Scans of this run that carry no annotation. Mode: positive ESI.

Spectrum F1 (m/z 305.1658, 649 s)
| m/z | rel. int. |
|---|---|
| 213.028 | 41 |
| 287.163 | 35 |
| 302.125 | 36 |
| 303.099 | 42 |
| 303.137 | 100 |
| 303.174 | 47 |

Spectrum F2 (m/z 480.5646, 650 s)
| m/z | rel. int. |
|---|---|
| 226.250 | 44 |
| 226.951 | 57 |
| 256.299 | 48 |
| 264.758 | 46 |
| 308.881 | 62 |
| 393.314 | 48 |
| 411.235 | 84 |
| 419.327 | 46 |
| 441.294 | 65 |
| 442.304 | 49 |
| 465.408 | 43 |
| 477.285 | 80 |
| 477.311 | 100 |
| 478.267 | 77 |

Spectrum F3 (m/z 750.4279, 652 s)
| m/z | rel. int. |
|---|---|
| 226.952 | 3 |
| 313.276 | 2 |
| 362.918 | 2 |
| 494.568 | 5 |
| 693.360 | 3 |
| 709.380 | 100 |
| 710.384 | 60 |
| 711.380 | 55 |
| 712.383 | 30 |
| 713.387 | 9 |
| 714.384 | 2 |
| 746.456 | 2 |
| 746.838 | 2 |
| 747.845 | 3 |

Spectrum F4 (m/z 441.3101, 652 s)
| m/z | rel. int. |
|---|---|
| 146.880 | 9 |
| 155.106 | 8 |
| 204.107 | 9 |
| 210.113 | 9 |
| 216.110 | 8 |
| 239.860 | 10 |
| 242.277 | 8 |
| 275.100 | 8 |
| 299.167 | 8 |
| 300.170 | 8 |
| 304.979 | 10 |
| 317.081 | 8 |
| 353.226 | 8 |
| 371.179 | 8 |
| 402.197 | 9 |
| 421.314 | 9 |
| 438.236 | 21 |
| 438.371 | 8 |
| 438.502 | 100 |
| 439.241 | 7 |
| 439.505 | 90 |

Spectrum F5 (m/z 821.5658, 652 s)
| m/z | rel. int. |
|---|---|
| 195.000 | 5 |
| 226.949 | 6 |
| 313.271 | 7 |
| 439.157 | 10 |
| 451.401 | 4 |
| 511.227 | 4 |
| 511.281 | 16 |
| 519.364 | 10 |
| 551.273 | 4 |
| 625.372 | 5 |
| 631.482 | 6 |
| 651.919 | 5 |
| 669.373 | 4 |
| 695.397 | 100 |
| 696.403 | 35 |
| 697.398 | 4 |
| 753.545 | 17 |
| 754.548 | 11 |
| 755.563 | 6 |
| 791.547 | 6 |
| 808.521 | 5 |
| 819.569 | 4 |

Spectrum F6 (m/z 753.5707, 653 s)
| m/z | rel. int. |
|---|---|
| 118.138 | 2 |
| 139.150 | 2 |
| 346.163 | 2 |
| 362.925 | 2 |
| 447.907 | 3 |
| 496.572 | 3 |
| 631.436 | 2 |
| 675.298 | 2 |
| 683.448 | 2 |
| 690.414 | 2 |
| 695.343 | 2 |
| 696.350 | 3 |
| 709.379 | 100 |
| 710.384 | 70 |
| 711.380 | 78 |
| 712.384 | 43 |
| 713.380 | 7 |
| 715.878 | 2 |
| 750.400 | 4 |
| 750.533 | 3 |
| 750.610 | 4 |
| 751.522 | 7 |

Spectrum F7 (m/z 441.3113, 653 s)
| m/z | rel. int. |
|---|---|
| 98.066 | 6 |
| 172.961 | 7 |
| 186.222 | 6 |
| 203.096 | 7 |
| 260.883 | 8 |
| 262.167 | 7 |
| 306.896 | 6 |
| 314.291 | 9 |
| 333.240 | 9 |
| 357.139 | 6 |
| 371.162 | 8 |
| 389.070 | 6 |
| 425.155 | 8 |
| 438.242 | 7 |
| 438.503 | 100 |
| 439.155 | 6 |
| 439.234 | 9 |
| 439.331 | 7 |
| 439.507 | 61 |

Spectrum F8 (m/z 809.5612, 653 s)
| m/z | rel. int. |
|---|---|
| 195.129 | 13 |
| 215.096 | 12 |
| 226.946 | 21 |
| 243.176 | 13 |
| 321.248 | 12 |
| 455.292 | 12 |
| 458.201 | 13 |
| 511.290 | 24 |
| 535.291 | 36 |
| 536.295 | 12 |
| 573.129 | 12 |
| 615.460 | 12 |
| 633.506 | 16 |
| 652.464 | 12 |
| 709.452 | 15 |
| 711.382 | 12 |
| 739.561 | 14 |
| 740.570 | 14 |
| 791.523 | 100 |
| 792.528 | 40 |
| 793.516 | 19 |
| 807.540 | 13 |

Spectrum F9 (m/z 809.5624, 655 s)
| m/z | rel. int. |
|---|---|
| 129.988 | 14 |
| 156.991 | 14 |
| 200.951 | 12 |
| 226.946 | 17 |
| 240.242 | 14 |
| 301.084 | 12 |
| 511.286 | 27 |
| 512.273 | 19 |
| 512.300 | 19 |
| 535.286 | 32 |
| 535.346 | 13 |
| 536.285 | 28 |
| 615.498 | 14 |
| 633.478 | 17 |
| 634.500 | 16 |
| 675.509 | 17 |
| 682.459 | 21 |
| 709.455 | 15 |
| 738.546 | 14 |
| 791.524 | 100 |
| 792.529 | 33 |
| 807.518 | 15 |

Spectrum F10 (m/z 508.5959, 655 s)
| m/z | rel. int. |
|---|---|
| 126.062 | 75 |
| 171.112 | 87 |
| 180.095 | 93 |
| 199.172 | 93 |
| 221.118 | 68 |
| 256.303 | 87 |
| 270.295 | 71 |
| 273.995 | 71 |
| 308.894 | 73 |
| 370.171 | 96 |
| 371.819 | 77 |
| 372.180 | 93 |
| 419.225 | 75 |
| 428.275 | 77 |
| 442.291 | 100 |
| 450.209 | 77 |
| 464.532 | 93 |
| 466.271 | 89 |
| 471.788 | 77 |
| 494.801 | 86 |
| 495.381 | 84 |
| 505.357 | 95 |

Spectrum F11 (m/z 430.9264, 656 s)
| m/z | rel. int. |
|---|---|
| 123.044 | 3 |
| 134.083 | 3 |
| 141.164 | 3 |
| 153.078 | 3 |
| 158.963 | 14 |
| 167.029 | 3 |
| 226.950 | 100 |
| 227.955 | 7 |
| 228.955 | 3 |
| 237.109 | 3 |
| 294.942 | 5 |
| 307.183 | 3 |
| 312.293 | 3 |
| 320.858 | 4 |
| 362.925 | 4 |
| 394.238 | 3 |
| 403.245 | 3 |
| 428.313 | 8 |
| 428.728 | 3 |
| 429.170 | 8 |
| 429.276 | 4 |
| 429.316 | 13 |

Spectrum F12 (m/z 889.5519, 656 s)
| m/z | rel. int. |
|---|---|
| 168.041 | 14 |
| 220.095 | 10 |
| 226.945 | 10 |
| 262.254 | 10 |
| 265.964 | 12 |
| 277.813 | 10 |
| 346.796 | 10 |
| 429.235 | 10 |
| 455.309 | 37 |
| 493.230 | 10 |
| 494.557 | 13 |
| 621.374 | 13 |
| 674.605 | 13 |
| 688.404 | 13 |
| 693.604 | 10 |
| 733.964 | 11 |
| 753.544 | 100 |
| 754.556 | 64 |
| 755.549 | 30 |
| 756.555 | 15 |
| 886.541 | 13 |
| 887.659 | 10 |

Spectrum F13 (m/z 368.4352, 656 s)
| m/z | rel. int. |
|---|---|
| 98.094 | 98 |
| 130.156 | 81 |
| 200.196 | 92 |
| 201.062 | 98 |
| 233.124 | 83 |
| 250.074 | 100 |
| 252.873 | 50 |
| 297.892 | 90 |
| 363.041 | 83 |
| 366.211 | 100 |

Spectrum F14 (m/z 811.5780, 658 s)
| m/z | rel. int. |
|---|---|
| 184.034 | 7 |
| 185.039 | 7 |
| 301.085 | 11 |
| 373.111 | 10 |
| 374.121 | 7 |
| 387.135 | 10 |
| 415.151 | 11 |
| 423.269 | 7 |
| 458.215 | 8 |
| 497.308 | 15 |
| 535.281 | 11 |
| 537.302 | 6 |
| 569.322 | 21 |
| 639.401 | 8 |
| 654.604 | 8 |
| 669.401 | 7 |
| 681.413 | 10 |
| 791.526 | 13 |
| 792.530 | 12 |
| 793.533 | 8 |
| 794.546 | 7 |
| 809.538 | 100 |

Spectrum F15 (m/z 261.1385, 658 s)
| m/z | rel. int. |
|---|---|
| 117.059 | 54 |
| 120.084 | 74 |
| 130.081 | 55 |
| 178.190 | 68 |
| 180.980 | 62 |
| 188.982 | 83 |
| 190.986 | 64 |
| 234.106 | 64 |
| 259.024 | 94 |
| 259.080 | 46 |
| 259.150 | 100 |
| 259.275 | 62 |

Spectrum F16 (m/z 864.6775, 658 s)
| m/z | rel. int. |
|---|---|
| 132.982 | 56 |
| 136.045 | 50 |
| 201.034 | 46 |
| 211.072 | 64 |
| 226.946 | 58 |
| 320.864 | 48 |
| 323.120 | 55 |
| 362.943 | 61 |
| 443.303 | 57 |
| 460.065 | 50 |
| 476.725 | 49 |
| 495.860 | 46 |
| 501.233 | 71 |
| 592.822 | 82 |
| 675.505 | 50 |
| 754.563 | 100 |
| 760.486 | 50 |
| 777.568 | 64 |
| 861.582 | 94 |
| 862.528 | 49 |
| 862.616 | 70 |
| 862.853 | 46 |

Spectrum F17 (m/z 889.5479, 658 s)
| m/z | rel. int. |
|---|---|
| 189.050 | 5 |
| 225.927 | 7 |
| 226.953 | 7 |
| 329.165 | 5 |
| 353.266 | 7 |
| 356.154 | 5 |
| 430.914 | 6 |
| 436.482 | 7 |
| 455.316 | 15 |
| 457.321 | 6 |
| 609.279 | 7 |
| 619.377 | 6 |
| 634.857 | 6 |
| 675.634 | 6 |
| 753.549 | 100 |
| 753.687 | 6 |
| 754.553 | 48 |
| 755.553 | 22 |
| 843.440 | 6 |
| 886.530 | 6 |
| 887.522 | 6 |
| 887.561 | 10 |

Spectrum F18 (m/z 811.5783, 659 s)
| m/z | rel. int. |
|---|---|
| 185.042 | 16 |
| 201.034 | 22 |
| 301.089 | 26 |
| 373.114 | 28 |
| 385.184 | 45 |
| 461.361 | 32 |
| 471.232 | 14 |
| 497.306 | 52 |
| 498.304 | 31 |
| 511.290 | 16 |
| 597.359 | 24 |
| 611.412 | 16 |
| 639.393 | 31 |
| 654.601 | 37 |
| 669.410 | 18 |
| 670.428 | 18 |
| 682.423 | 14 |
| 791.529 | 36 |
| 793.546 | 17 |
| 807.524 | 43 |
| 808.521 | 58 |
| 809.540 | 100 |

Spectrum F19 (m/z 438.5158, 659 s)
| m/z | rel. int. |
|---|---|
| 44.981 | 53 |
| 102.086 | 46 |
| 135.000 | 57 |
| 158.198 | 49 |
| 158.952 | 49 |
| 187.218 | 74 |
| 189.017 | 53 |
| 217.106 | 67 |
| 234.988 | 50 |
| 282.943 | 54 |
| 288.179 | 78 |
| 301.175 | 83 |
| 302.115 | 76 |
| 372.162 | 100 |
| 395.255 | 63 |
| 436.320 | 47 |
| 436.358 | 61 |

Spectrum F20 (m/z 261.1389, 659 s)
| m/z | rel. int. |
|---|---|
| 105.010 | 78 |
| 105.951 | 71 |
| 158.050 | 90 |
| 180.945 | 76 |
| 237.880 | 86 |
| 259.032 | 100 |
| 259.076 | 94 |
| 259.105 | 86 |
| 259.150 | 96 |

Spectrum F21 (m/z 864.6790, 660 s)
| m/z | rel. int. |
|---|---|
| 147.114 | 77 |
| 265.251 | 77 |
| 316.114 | 75 |
| 317.900 | 70 |
| 355.809 | 63 |
| 385.186 | 63 |
| 423.262 | 64 |
| 426.108 | 69 |
| 455.318 | 75 |
| 469.298 | 69 |
| 496.322 | 64 |
| 524.366 | 67 |
| 540.485 | 66 |
| 561.832 | 67 |
| 588.170 | 89 |
| 659.095 | 66 |
| 727.606 | 75 |
| 754.571 | 100 |
| 761.365 | 72 |
| 829.494 | 64 |
| 860.535 | 80 |
| 862.585 | 95 |

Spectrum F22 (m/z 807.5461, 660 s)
| m/z | rel. int. |
|---|---|
| 181.042 | 49 |
| 185.047 | 97 |
| 201.022 | 52 |
| 226.950 | 51 |
| 301.094 | 78 |
| 315.115 | 51 |
| 329.083 | 62 |
| 373.109 | 78 |
| 391.272 | 54 |
| 429.177 | 65 |
| 439.285 | 50 |
| 497.302 | 70 |
| 511.289 | 54 |
| 551.292 | 100 |
| 555.313 | 50 |
| 569.330 | 98 |
| 607.346 | 57 |
| 619.155 | 52 |
| 631.478 | 93 |
| 743.807 | 54 |
| 791.512 | 83 |
| 805.478 | 54 |

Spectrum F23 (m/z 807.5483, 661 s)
| m/z | rel. int. |
|---|---|
| 146.118 | 100 |
| 146.167 | 52 |
| 301.219 | 48 |
| 319.222 | 79 |
| 333.237 | 45 |
| 350.252 | 51 |
| 385.201 | 50 |
| 387.119 | 64 |
| 390.332 | 46 |
| 396.208 | 45 |
| 439.264 | 61 |
| 494.570 | 56 |
| 498.909 | 63 |
| 511.286 | 56 |
| 551.277 | 95 |
| 569.322 | 66 |
| 631.496 | 68 |
| 632.494 | 56 |
| 649.534 | 46 |
| 711.374 | 52 |
| 739.548 | 48 |
| 805.502 | 66 |

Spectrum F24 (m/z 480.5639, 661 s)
| m/z | rel. int. |
|---|---|
| 149.027 | 67 |
| 215.087 | 50 |
| 228.266 | 47 |
| 270.315 | 59 |
| 286.169 | 54 |
| 330.800 | 49 |
| 342.776 | 58 |
| 371.172 | 54 |
| 406.287 | 71 |
| 433.322 | 46 |
| 441.292 | 100 |
| 441.331 | 54 |
| 442.306 | 58 |
| 456.835 | 45 |
| 478.234 | 91 |
| 478.312 | 37 |

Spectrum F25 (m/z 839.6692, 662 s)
| m/z | rel. int. |
|---|---|
| 107.033 | 19 |
| 158.962 | 21 |
| 226.949 | 54 |
| 262.245 | 24 |
| 262.273 | 18 |
| 263.239 | 18 |
| 280.264 | 58 |
| 318.297 | 17 |
| 331.233 | 17 |
| 430.916 | 22 |
| 498.894 | 18 |
| 566.887 | 21 |
| 626.573 | 20 |
| 662.613 | 50 |
| 663.600 | 26 |
| 680.616 | 100 |
| 681.419 | 17 |
| 681.616 | 44 |
| 682.623 | 21 |
| 753.551 | 18 |
| 837.553 | 30 |
| 837.666 | 17 |

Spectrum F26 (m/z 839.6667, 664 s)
| m/z | rel. int. |
|---|---|
| 226.946 | 12 |
| 245.225 | 5 |
| 262.254 | 5 |
| 298.269 | 9 |
| 362.921 | 10 |
| 371.930 | 5 |
| 430.914 | 10 |
| 498.894 | 5 |
| 566.892 | 12 |
| 634.876 | 5 |
| 662.598 | 15 |
| 663.607 | 6 |
| 680.616 | 100 |
| 680.888 | 5 |
| 681.617 | 31 |
| 682.617 | 8 |
| 702.853 | 6 |
| 704.403 | 5 |
| 753.537 | 5 |
| 837.559 | 16 |
| 837.653 | 6 |
| 838.082 | 6 |

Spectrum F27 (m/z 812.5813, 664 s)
| m/z | rel. int. |
|---|---|
| 129.054 | 10 |
| 158.977 | 9 |
| 280.260 | 16 |
| 298.270 | 9 |
| 301.085 | 9 |
| 425.176 | 13 |
| 430.921 | 9 |
| 497.305 | 20 |
| 609.361 | 9 |
| 636.584 | 30 |
| 654.606 | 46 |
| 655.601 | 15 |
| 669.398 | 13 |
| 681.240 | 11 |
| 681.415 | 100 |
| 682.421 | 89 |
| 683.418 | 19 |
| 753.551 | 9 |
| 793.557 | 11 |
| 808.531 | 24 |
| 809.520 | 19 |
| 810.538 | 12 |

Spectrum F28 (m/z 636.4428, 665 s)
| m/z | rel. int. |
|---|---|
| 115.116 | 11 |
| 118.122 | 10 |
| 158.964 | 19 |
| 198.976 | 11 |
| 200.095 | 11 |
| 218.183 | 11 |
| 226.949 | 76 |
| 243.173 | 11 |
| 272.186 | 10 |
| 283.267 | 12 |
| 294.936 | 13 |
| 362.924 | 100 |
| 430.913 | 48 |
| 431.907 | 13 |
| 474.247 | 11 |
| 498.902 | 21 |
| 569.307 | 14 |
| 570.317 | 12 |
| 611.393 | 11 |
| 633.421 | 27 |
| 634.444 | 20 |
| 634.539 | 12 |

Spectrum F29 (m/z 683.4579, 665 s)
| m/z | rel. int. |
|---|---|
| 158.969 | 55 |
| 226.955 | 100 |
| 243.946 | 55 |
| 311.298 | 56 |
| 328.187 | 58 |
| 347.248 | 51 |
| 364.929 | 56 |
| 405.244 | 56 |
| 427.224 | 52 |
| 428.242 | 64 |
| 440.228 | 51 |
| 473.506 | 64 |
| 481.919 | 53 |
| 506.437 | 71 |
| 515.755 | 64 |
| 618.555 | 55 |
| 627.551 | 70 |
| 663.470 | 52 |
| 679.421 | 52 |
| 680.473 | 74 |
| 681.354 | 55 |
| 681.877 | 55 |

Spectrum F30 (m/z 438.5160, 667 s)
| m/z | rel. int. |
|---|---|
| 156.074 | 57 |
| 167.029 | 59 |
| 201.067 | 54 |
| 214.248 | 100 |
| 218.871 | 54 |
| 220.982 | 59 |
| 240.119 | 93 |
| 242.279 | 59 |
| 243.297 | 61 |
| 293.859 | 72 |
| 311.028 | 55 |
| 311.910 | 59 |
| 321.872 | 68 |
| 339.181 | 68 |
| 371.160 | 55 |
| 372.160 | 64 |
| 377.250 | 55 |
| 401.965 | 54 |
| 422.287 | 58 |
| 435.343 | 59 |
| 436.145 | 55 |
| 436.336 | 55 |

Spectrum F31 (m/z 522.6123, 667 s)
| m/z | rel. int. |
|---|---|
| 184.888 | 39 |
| 252.879 | 40 |
| 268.296 | 35 |
| 320.867 | 47 |
| 357.341 | 44 |
| 385.187 | 41 |
| 427.312 | 43 |
| 436.935 | 43 |
| 453.166 | 44 |
| 456.821 | 38 |
| 463.306 | 42 |
| 479.261 | 47 |
| 486.293 | 41 |
| 487.004 | 47 |
| 500.902 | 37 |
| 502.391 | 42 |
| 519.309 | 47 |
| 519.341 | 45 |
| 519.454 | 36 |
| 520.321 | 36 |
| 520.572 | 100 |
| 520.906 | 38 |

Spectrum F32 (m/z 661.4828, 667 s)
| m/z | rel. int. |
|---|---|
| 107.080 | 42 |
| 185.129 | 47 |
| 193.033 | 45 |
| 214.154 | 46 |
| 226.954 | 46 |
| 229.140 | 62 |
| 239.084 | 45 |
| 272.698 | 49 |
| 283.113 | 46 |
| 320.862 | 42 |
| 349.199 | 100 |
| 388.862 | 47 |
| 405.220 | 86 |
| 455.737 | 50 |
| 477.272 | 45 |
| 566.454 | 42 |
| 590.400 | 46 |
| 610.650 | 44 |
| 628.429 | 51 |
| 657.360 | 44 |
| 659.600 | 56 |
| 659.647 | 43 |

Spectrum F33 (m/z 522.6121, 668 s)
| m/z | rel. int. |
|---|---|
| 165.950 | 39 |
| 200.196 | 46 |
| 228.124 | 39 |
| 250.879 | 41 |
| 268.305 | 49 |
| 270.275 | 48 |
| 270.309 | 64 |
| 271.320 | 44 |
| 301.160 | 52 |
| 313.271 | 39 |
| 359.266 | 41 |
| 388.855 | 46 |
| 417.169 | 39 |
| 455.318 | 45 |
| 464.527 | 44 |
| 471.886 | 44 |
| 508.323 | 38 |
| 519.299 | 50 |
| 519.809 | 88 |
| 520.327 | 62 |
| 520.580 | 100 |
| 520.810 | 37 |

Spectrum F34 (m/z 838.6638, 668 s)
| m/z | rel. int. |
|---|---|
| 158.964 | 49 |
| 226.950 | 100 |
| 245.231 | 32 |
| 262.248 | 39 |
| 280.259 | 49 |
| 283.286 | 27 |
| 298.273 | 29 |
| 435.039 | 30 |
| 466.391 | 31 |
| 530.296 | 27 |
| 568.601 | 26 |
| 643.429 | 26 |
| 645.586 | 29 |
| 662.608 | 35 |
| 663.608 | 44 |
| 680.620 | 78 |
| 681.617 | 98 |
| 702.868 | 29 |
| 707.428 | 27 |
| 709.440 | 32 |
| 801.894 | 27 |
| 836.020 | 28 |

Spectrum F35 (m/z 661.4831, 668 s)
| m/z | rel. int. |
|---|---|
| 196.208 | 18 |
| 216.914 | 16 |
| 220.219 | 18 |
| 226.951 | 16 |
| 229.141 | 15 |
| 231.170 | 16 |
| 243.163 | 22 |
| 252.875 | 24 |
| 256.911 | 16 |
| 349.195 | 100 |
| 350.199 | 28 |
| 405.223 | 44 |
| 406.232 | 26 |
| 455.290 | 16 |
| 462.872 | 17 |
| 489.321 | 16 |
| 490.215 | 16 |
| 527.869 | 16 |
| 534.608 | 15 |
| 562.504 | 16 |
| 574.419 | 16 |
| 659.375 | 23 |

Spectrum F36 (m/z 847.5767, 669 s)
| m/z | rel. int. |
|---|---|
| 108.094 | 11 |
| 226.947 | 11 |
| 259.091 | 8 |
| 262.253 | 9 |
| 280.257 | 9 |
| 329.169 | 10 |
| 490.255 | 9 |
| 495.561 | 9 |
| 681.620 | 20 |
| 682.613 | 10 |
| 724.402 | 9 |
| 779.559 | 100 |
| 780.563 | 46 |
| 781.564 | 20 |
| 782.574 | 26 |
| 783.578 | 14 |
| 813.995 | 10 |
| 817.013 | 9 |
| 844.083 | 12 |
| 845.386 | 9 |
| 845.467 | 14 |
| 845.596 | 17 |

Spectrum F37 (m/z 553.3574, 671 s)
| m/z | rel. int. |
|---|---|
| 199.088 | 2 |
| 267.137 | 2 |
| 278.284 | 5 |
| 296.299 | 2 |
| 441.216 | 8 |
| 497.280 | 100 |
| 498.283 | 27 |
| 499.288 | 9 |
| 534.522 | 7 |
| 535.527 | 3 |
| 550.623 | 6 |
| 551.355 | 19 |
| 551.638 | 4 |
| 551.708 | 2 |
| 551.830 | 3 |

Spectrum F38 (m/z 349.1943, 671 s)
| m/z | rel. int. |
|---|---|
| 158.962 | 90 |
| 173.912 | 67 |
| 226.942 | 69 |
| 230.234 | 100 |
| 263.238 | 62 |
| 292.186 | 67 |
| 347.176 | 79 |
| 347.260 | 72 |

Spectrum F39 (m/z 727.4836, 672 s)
| m/z | rel. int. |
|---|---|
| 119.050 | 52 |
| 142.937 | 57 |
| 184.886 | 60 |
| 201.067 | 61 |
| 203.141 | 68 |
| 313.268 | 45 |
| 320.866 | 100 |
| 438.391 | 57 |
| 485.346 | 48 |
| 502.289 | 48 |
| 509.321 | 55 |
| 522.817 | 51 |
| 566.820 | 50 |
| 568.531 | 50 |
| 592.817 | 53 |
| 599.537 | 45 |
| 600.513 | 50 |
| 662.465 | 59 |
| 690.480 | 48 |
| 724.329 | 47 |
| 725.445 | 74 |
| 725.522 | 48 |

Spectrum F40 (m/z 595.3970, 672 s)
| m/z | rel. int. |
|---|---|
| 111.040 | 9 |
| 158.957 | 9 |
| 226.949 | 16 |
| 287.139 | 10 |
| 295.745 | 9 |
| 327.287 | 11 |
| 362.924 | 10 |
| 395.124 | 9 |
| 441.222 | 16 |
| 492.546 | 11 |
| 494.560 | 10 |
| 497.277 | 100 |
| 498.279 | 15 |
| 499.292 | 11 |
| 525.287 | 12 |
| 534.518 | 15 |
| 550.711 | 10 |
| 553.343 | 18 |
| 592.375 | 17 |
| 592.415 | 10 |
| 593.403 | 10 |
| 593.531 | 13 |

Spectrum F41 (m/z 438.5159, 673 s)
| m/z | rel. int. |
|---|---|
| 98.981 | 41 |
| 149.025 | 40 |
| 173.032 | 41 |
| 239.023 | 41 |
| 249.109 | 44 |
| 252.873 | 45 |
| 254.103 | 45 |
| 270.024 | 50 |
| 286.304 | 38 |
| 304.986 | 39 |
| 307.274 | 47 |
| 321.862 | 39 |
| 363.099 | 50 |
| 368.951 | 53 |
| 371.159 | 100 |
| 372.166 | 52 |
| 373.161 | 60 |
| 396.074 | 49 |
| 425.151 | 44 |
| 435.298 | 43 |
| 436.108 | 42 |
| 436.237 | 39 |

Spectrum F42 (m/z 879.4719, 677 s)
| m/z | rel. int. |
|---|---|
| 200.957 | 10 |
| 337.018 | 9 |
| 486.339 | 17 |
| 487.338 | 19 |
| 555.221 | 12 |
| 556.241 | 9 |
| 573.472 | 10 |
| 583.255 | 31 |
| 583.313 | 16 |
| 615.504 | 11 |
| 656.195 | 12 |
| 674.385 | 10 |
| 675.410 | 10 |
| 716.625 | 9 |
| 744.522 | 13 |
| 809.447 | 13 |
| 810.492 | 9 |
| 811.464 | 100 |
| 812.463 | 23 |
| 813.462 | 23 |
| 814.781 | 9 |
| 877.446 | 11 |

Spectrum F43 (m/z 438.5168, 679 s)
| m/z | rel. int. |
|---|---|
| 113.146 | 58 |
| 123.039 | 59 |
| 135.055 | 67 |
| 167.041 | 58 |
| 214.255 | 59 |
| 219.802 | 57 |
| 249.224 | 61 |
| 253.877 | 59 |
| 271.142 | 55 |
| 304.967 | 55 |
| 309.765 | 70 |
| 339.264 | 63 |
| 354.945 | 59 |
| 364.882 | 57 |
| 365.335 | 71 |
| 371.167 | 100 |
| 395.665 | 59 |
| 396.267 | 54 |
| 401.286 | 57 |
| 435.350 | 59 |
| 436.032 | 54 |
| 436.281 | 78 |

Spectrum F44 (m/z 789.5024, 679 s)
| m/z | rel. int. |
|---|---|
| 158.963 | 28 |
| 226.952 | 34 |
| 249.020 | 20 |
| 266.181 | 21 |
| 294.934 | 19 |
| 325.233 | 19 |
| 326.235 | 22 |
| 353.283 | 20 |
| 401.334 | 19 |
| 469.322 | 21 |
| 494.564 | 26 |
| 506.426 | 21 |
| 563.359 | 21 |
| 563.459 | 100 |
| 564.463 | 22 |
| 565.452 | 34 |
| 605.489 | 29 |
| 606.456 | 20 |
| 709.390 | 22 |
| 722.546 | 27 |
| 786.418 | 28 |
| 787.454 | 23 |

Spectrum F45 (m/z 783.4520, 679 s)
| m/z | rel. int. |
|---|---|
| 254.270 | 34 |
| 270.984 | 33 |
| 314.216 | 26 |
| 329.032 | 27 |
| 351.235 | 28 |
| 371.174 | 27 |
| 373.106 | 28 |
| 381.195 | 31 |
| 481.315 | 56 |
| 513.483 | 32 |
| 527.187 | 71 |
| 528.182 | 28 |
| 555.212 | 100 |
| 563.457 | 31 |
| 583.253 | 74 |
| 584.249 | 40 |
| 647.854 | 33 |
| 738.694 | 30 |
| 779.549 | 54 |
| 780.562 | 66 |
| 781.185 | 47 |
| 781.535 | 39 |

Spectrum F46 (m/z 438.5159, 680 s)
| m/z | rel. int. |
|---|---|
| 151.146 | 75 |
| 236.129 | 85 |
| 242.275 | 100 |
| 243.290 | 100 |
| 270.334 | 98 |
| 311.755 | 85 |
| 315.106 | 68 |
| 315.152 | 72 |
| 371.164 | 92 |
| 371.294 | 70 |
| 372.177 | 60 |
| 398.990 | 89 |

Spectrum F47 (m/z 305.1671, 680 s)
| m/z | rel. int. |
|---|---|
| 205.083 | 100 |
| 235.136 | 90 |
| 303.097 | 83 |
| 303.141 | 62 |

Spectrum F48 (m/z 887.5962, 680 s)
| m/z | rel. int. |
|---|---|
| 125.046 | 16 |
| 270.989 | 18 |
| 362.924 | 25 |
| 438.503 | 26 |
| 442.326 | 16 |
| 583.245 | 50 |
| 629.232 | 34 |
| 630.238 | 18 |
| 631.327 | 43 |
| 633.339 | 22 |
| 659.357 | 55 |
| 725.539 | 17 |
| 726.521 | 19 |
| 752.514 | 23 |
| 753.533 | 30 |
| 784.653 | 20 |
| 883.647 | 23 |
| 884.575 | 18 |
| 885.475 | 100 |
| 885.554 | 35 |
| 885.599 | 23 |
| 885.845 | 22 |

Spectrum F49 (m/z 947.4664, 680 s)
| m/z | rel. int. |
|---|---|
| 82.119 | 10 |
| 190.217 | 11 |
| 226.958 | 9 |
| 232.911 | 11 |
| 232.949 | 16 |
| 286.064 | 9 |
| 430.919 | 8 |
| 488.213 | 10 |
| 573.228 | 9 |
| 583.243 | 12 |
| 810.349 | 12 |
| 811.458 | 100 |
| 812.463 | 63 |
| 813.458 | 21 |
| 877.426 | 9 |
| 879.452 | 21 |
| 880.446 | 9 |
| 881.466 | 19 |
| 886.591 | 8 |
| 902.428 | 10 |
| 916.080 | 11 |
| 945.704 | 11 |

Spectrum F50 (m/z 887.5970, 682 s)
| m/z | rel. int. |
|---|---|
| 158.965 | 25 |
| 164.934 | 20 |
| 186.125 | 18 |
| 246.924 | 15 |
| 249.153 | 16 |
| 310.222 | 14 |
| 317.152 | 14 |
| 345.830 | 20 |
| 405.140 | 16 |
| 445.375 | 17 |
| 461.402 | 17 |
| 469.276 | 14 |
| 494.565 | 15 |
| 583.251 | 18 |
| 584.247 | 26 |
| 629.225 | 16 |
| 631.331 | 35 |
| 633.359 | 26 |
| 659.359 | 38 |
| 660.356 | 18 |
| 725.517 | 18 |
| 885.474 | 100 |

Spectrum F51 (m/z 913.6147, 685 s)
| m/z | rel. int. |
|---|---|
| 168.961 | 18 |
| 211.879 | 14 |
| 226.944 | 16 |
| 331.283 | 21 |
| 401.281 | 19 |
| 494.564 | 100 |
| 495.574 | 28 |
| 496.567 | 19 |
| 631.325 | 35 |
| 657.354 | 16 |
| 728.336 | 15 |
| 751.520 | 15 |
| 752.535 | 20 |
| 779.563 | 17 |
| 783.432 | 15 |
| 811.474 | 31 |
| 884.544 | 23 |
| 893.386 | 20 |
| 910.646 | 19 |
| 910.830 | 16 |
| 911.595 | 25 |
| 911.787 | 20 |

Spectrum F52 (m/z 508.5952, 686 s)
| m/z | rel. int. |
|---|---|
| 111.036 | 100 |
| 209.188 | 69 |
| 226.256 | 57 |
| 235.125 | 59 |
| 303.199 | 64 |
| 311.289 | 66 |
| 353.875 | 77 |
| 361.194 | 61 |
| 370.038 | 61 |
| 381.163 | 67 |
| 383.201 | 62 |
| 385.159 | 70 |
| 391.241 | 72 |
| 441.290 | 70 |
| 445.153 | 62 |
| 448.405 | 72 |
| 451.233 | 75 |
| 454.533 | 93 |
| 473.334 | 61 |
| 490.530 | 67 |
| 496.716 | 64 |
| 506.272 | 59 |

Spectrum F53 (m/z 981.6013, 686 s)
| m/z | rel. int. |
|---|---|
| 123.117 | 11 |
| 178.220 | 10 |
| 232.948 | 9 |
| 247.206 | 12 |
| 265.251 | 10 |
| 314.284 | 10 |
| 347.090 | 9 |
| 421.254 | 11 |
| 520.263 | 12 |
| 725.359 | 14 |
| 734.446 | 10 |
| 771.222 | 9 |
| 787.641 | 9 |
| 811.462 | 35 |
| 812.455 | 44 |
| 813.480 | 10 |
| 900.553 | 9 |
| 913.584 | 100 |
| 914.585 | 40 |
| 915.580 | 19 |
| 936.602 | 12 |
| 979.719 | 10 |

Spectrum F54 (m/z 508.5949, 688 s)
| m/z | rel. int. |
|---|---|
| 167.039 | 43 |
| 172.984 | 29 |
| 216.892 | 37 |
| 261.121 | 47 |
| 279.721 | 34 |
| 285.321 | 30 |
| 325.169 | 33 |
| 335.227 | 31 |
| 357.391 | 37 |
| 421.223 | 33 |
| 437.231 | 59 |
| 438.230 | 32 |
| 439.257 | 29 |
| 458.977 | 30 |
| 466.529 | 38 |
| 494.301 | 33 |
| 497.505 | 33 |
| 505.201 | 47 |
| 506.268 | 50 |
| 506.330 | 60 |
| 506.433 | 37 |
| 506.581 | 100 |

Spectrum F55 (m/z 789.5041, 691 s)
| m/z | rel. int. |
|---|---|
| 149.022 | 7 |
| 229.229 | 6 |
| 230.988 | 6 |
| 249.003 | 8 |
| 285.241 | 5 |
| 307.227 | 6 |
| 325.233 | 27 |
| 326.239 | 7 |
| 335.259 | 7 |
| 353.265 | 16 |
| 354.271 | 7 |
| 367.245 | 6 |
| 501.356 | 5 |
| 524.471 | 5 |
| 551.241 | 14 |
| 563.463 | 100 |
| 564.466 | 40 |
| 565.464 | 9 |
| 579.278 | 6 |
| 677.123 | 5 |
| 691.507 | 5 |
| 786.588 | 6 |

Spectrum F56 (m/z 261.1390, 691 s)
| m/z | rel. int. |
|---|---|
| 180.942 | 52 |
| 213.051 | 47 |
| 221.132 | 100 |
| 259.118 | 72 |

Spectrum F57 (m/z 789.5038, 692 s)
| m/z | rel. int. |
|---|---|
| 226.954 | 5 |
| 248.998 | 6 |
| 285.245 | 8 |
| 313.276 | 8 |
| 325.235 | 17 |
| 335.259 | 5 |
| 341.054 | 8 |
| 353.260 | 15 |
| 453.263 | 6 |
| 482.303 | 6 |
| 494.562 | 5 |
| 551.244 | 12 |
| 563.463 | 100 |
| 564.467 | 30 |
| 565.473 | 6 |
| 578.319 | 5 |
| 579.272 | 13 |
| 605.472 | 14 |
| 632.351 | 4 |
| 787.442 | 5 |
| 787.587 | 6 |
| 787.641 | 5 |

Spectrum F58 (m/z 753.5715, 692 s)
| m/z | rel. int. |
|---|---|
| 183.058 | 25 |
| 291.186 | 22 |
| 307.113 | 19 |
| 313.271 | 26 |
| 334.352 | 24 |
| 362.768 | 25 |
| 399.232 | 31 |
| 445.286 | 21 |
| 459.309 | 25 |
| 475.321 | 22 |
| 480.526 | 25 |
| 497.303 | 100 |
| 498.311 | 19 |
| 499.326 | 20 |
| 525.358 | 18 |
| 576.574 | 24 |
| 591.499 | 18 |
| 653.531 | 21 |
| 709.381 | 56 |
| 749.503 | 21 |
| 749.591 | 21 |
| 750.567 | 22 |

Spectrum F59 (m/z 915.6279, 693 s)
| m/z | rel. int. |
|---|---|
| 123.121 | 43 |
| 196.948 | 41 |
| 197.080 | 32 |
| 226.948 | 29 |
| 257.093 | 34 |
| 494.566 | 100 |
| 495.569 | 58 |
| 503.225 | 41 |
| 580.542 | 30 |
| 608.615 | 34 |
| 639.253 | 34 |
| 647.475 | 29 |
| 733.543 | 34 |
| 756.555 | 33 |
| 778.638 | 42 |
| 791.559 | 34 |
| 811.463 | 40 |
| 825.707 | 29 |
| 911.075 | 28 |
| 912.784 | 40 |
| 912.862 | 39 |
| 913.582 | 38 |

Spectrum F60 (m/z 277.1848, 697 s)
| m/z | rel. int. |
|---|---|
| 126.976 | 29 |
| 190.865 | 34 |
| 192.195 | 35 |
| 211.017 | 30 |
| 219.136 | 26 |
| 236.049 | 42 |
| 237.066 | 29 |
| 238.054 | 44 |
| 248.954 | 32 |
| 254.061 | 33 |
| 260.193 | 25 |
| 262.150 | 25 |
| 275.109 | 100 |
| 275.162 | 31 |
| 275.198 | 24 |

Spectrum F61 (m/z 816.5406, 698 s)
| m/z | rel. int. |
|---|---|
| 175.947 | 5 |
| 247.139 | 4 |
| 268.117 | 4 |
| 270.985 | 7 |
| 273.179 | 10 |
| 329.020 | 6 |
| 331.016 | 5 |
| 456.315 | 5 |
| 510.223 | 4 |
| 555.213 | 4 |
| 556.221 | 11 |
| 557.226 | 12 |
| 558.223 | 5 |
| 583.248 | 16 |
| 584.257 | 22 |
| 585.249 | 19 |
| 633.347 | 4 |
| 786.081 | 4 |
| 812.464 | 81 |
| 813.460 | 100 |
| 814.467 | 19 |
| 814.571 | 4 |

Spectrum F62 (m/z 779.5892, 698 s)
| m/z | rel. int. |
|---|---|
| 185.041 | 21 |
| 193.159 | 8 |
| 203.056 | 18 |
| 313.270 | 14 |
| 315.286 | 8 |
| 339.289 | 25 |
| 340.287 | 24 |
| 442.954 | 8 |
| 476.338 | 7 |
| 497.305 | 75 |
| 498.310 | 13 |
| 501.334 | 14 |
| 523.323 | 100 |
| 524.326 | 39 |
| 525.331 | 16 |
| 705.114 | 7 |
| 759.524 | 8 |
| 775.909 | 8 |
| 776.546 | 11 |
| 777.509 | 7 |
| 777.567 | 7 |
| 777.699 | 9 |

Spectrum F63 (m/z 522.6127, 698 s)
| m/z | rel. int. |
|---|---|
| 264.123 | 54 |
| 270.313 | 100 |
| 271.318 | 83 |
| 282.276 | 61 |
| 283.313 | 51 |
| 284.289 | 57 |
| 311.287 | 56 |
| 427.487 | 60 |
| 432.316 | 56 |
| 434.089 | 71 |
| 456.327 | 73 |
| 463.309 | 64 |
| 490.792 | 66 |
| 519.394 | 40 |
| 520.333 | 53 |
| 520.580 | 39 |

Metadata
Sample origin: Cyanobacteria
Acquired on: maXis
Preparation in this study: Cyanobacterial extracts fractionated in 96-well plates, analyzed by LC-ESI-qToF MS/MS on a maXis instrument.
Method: LC-ESI-qToF MS/MS, maXis
Study: Cyanobacteria
Repository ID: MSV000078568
